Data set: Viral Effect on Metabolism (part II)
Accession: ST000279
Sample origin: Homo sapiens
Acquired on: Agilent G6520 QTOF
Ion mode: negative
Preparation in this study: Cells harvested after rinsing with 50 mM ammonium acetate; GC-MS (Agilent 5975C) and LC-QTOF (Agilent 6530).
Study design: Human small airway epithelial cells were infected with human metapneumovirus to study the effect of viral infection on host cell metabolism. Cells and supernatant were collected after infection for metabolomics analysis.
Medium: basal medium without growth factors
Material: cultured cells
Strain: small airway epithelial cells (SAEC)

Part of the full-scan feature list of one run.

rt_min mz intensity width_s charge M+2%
25.56 983.997 1.2e3 55 - -
25.58 327.014 1.6e3 159 - -
25.59 176.931 2.4e3 8 - -
25.59 371.869 1.4e3 18 - -
25.61 196.908 2.3e3 10 - -
25.61 625.391 1.3e3 47 - -
25.63 254.023 2.6e3 353 - -
25.63 351.095 2.1e3 158 - -
25.64 263.040 2.0e3 7 - -
25.66 235.045 1.4e3 38 - -
25.66 211.068 1.3e3 11 - -
25.68 423.275 1.9e3 68 - -
25.68 307.017 1.4e3 21 - -
25.69 255.022 2.1e3 79 - -
25.69 288.911 1.6e3 37 - -
25.71 460.303 1.2e3 17 - -
25.74 339.033 2.2e3 152 - -
25.76 608.384 1.9e3 56 - -
25.76 227.203 1.6e3 99 - -
25.76 270.934 1.5e3 6 - -
25.76 262.076 1.5e3 45 - -
25.76 314.876 1.2e3 21 - -
25.78 432.264 2.4e3 68 - -
25.78 490.801 1.4e3 193 - -
25.79 395.869 1.9e3 33 - -
25.79 256.960 1.3e3 13 - -
25.81 318.149 1.7e3 143 - -
25.81 372.868 1.4e3 49 - -
25.83 314.881 1.3e3 16 - -
25.84 341.024 1.4e3 38 - -
25.86 270.936 1.7e3 28 - -
25.86 297.032 1.4e3 12 - -
25.88 391.248 1.8e3 30 - -
25.88 287.045 1.8e3 43 - -
25.91 473.280 2.0e3 76 - -
25.91 417.270 1.8e3 85 - -
25.91 327.014 1.5e3 21 - -
25.93 331.999 1.5e3 36 - -
25.93 371.002 1.4e3 24 - -
25.93 253.218 1.2e3 67 - -
25.94 307.015 1.8e3 39 - -
25.94 365.229 1.3e3 10 - -
25.94 369.103 1.3e3 100 - -
25.96 196.906 2.6e3 28 - -
25.96 180.996 1.5e3 38 - -
25.98 254.907 2.0e3 70 - -
25.99 418.250 1.8e3 36 - -
25.99 225.078 1.7e3 13 - -
25.99 273.025 1.2e3 17 - -
26.01 263.039 2.3e3 35 - -
26.01 287.044 1.9e3 19 - -
26.01 297.029 1.5e3 18 - -
26.03 284.269 2.0e3 91 - -
26.03 592.330 1.7e3 67 1 -
26.06 261.129 1.5e3 31 - -
26.06 210.970 1.3e3 13 - -
26.09 372.867 1.6e3 26 - -
26.09 220.067 1.6e3 42 - -
26.09 365.235 1.5e3 18 - -
26.09 211.064 1.4e3 39 - -
26.11 463.290 1.6e3 16 - -
26.11 318.892 1.2e3 10 - -
26.13 347.212 1.2e3 16 - -
26.14 195.035 1.9e3 22 - -
26.14 365.110 1.9e3 148 - -
26.14 341.024 1.2e3 13 - -
26.16 176.933 2.3e3 9 - -
26.16 418.253 1.7e3 20 - -
26.16 371.868 1.4e3 21 - -
26.16 571.239 1.4e3 67 - -
26.16 143.108 1.3e3 287 - -
26.18 358.879 1.4e3 22 - -
26.18 287.220 1.3e3 16 - -
26.18 198.954 1.3e3 41 - -
26.19 881.025 1.4e3 1074 - -
26.21 227.201 1.4e3 7 - -
26.21 583.343 1.3e3 53 - -
26.21 462.283 1.3e3 12 - -
26.23 475.304 2.0e3 11 - -
26.23 327.015 1.5e3 9 - -
26.23 391.245 1.5e3 14 - -
26.23 460.305 1.4e3 28 - -
26.24 609.353 2.3e3 7 - -
26.24 304.171 1.8e3 205 - -
26.24 291.102 1.8e3 111 - -
26.24 248.973 1.8e3 62 - -
26.24 254.906 1.7e3 7 - -
26.24 417.271 1.7e3 17 - -
26.29 275.122 2.5e3 6 - -
26.29 412.846 2.3e3 6 - -
26.29 202.066 2.3e3 6 - -
26.29 314.005 1.6e3 6 - -
26.29 134.982 1.5e3 6 - -
26.29 117.006 1.4e3 6 - -
26.29 157.133 1.4e3 6 - -
26.29 176.988 1.3e3 7 - -
26.29 175.967 1.3e3 6 - -
26.29 371.887 1.3e3 6 - -
26.31 132.944 2.6e3 6 - -
26.31 192.914 2.4e3 6 - -
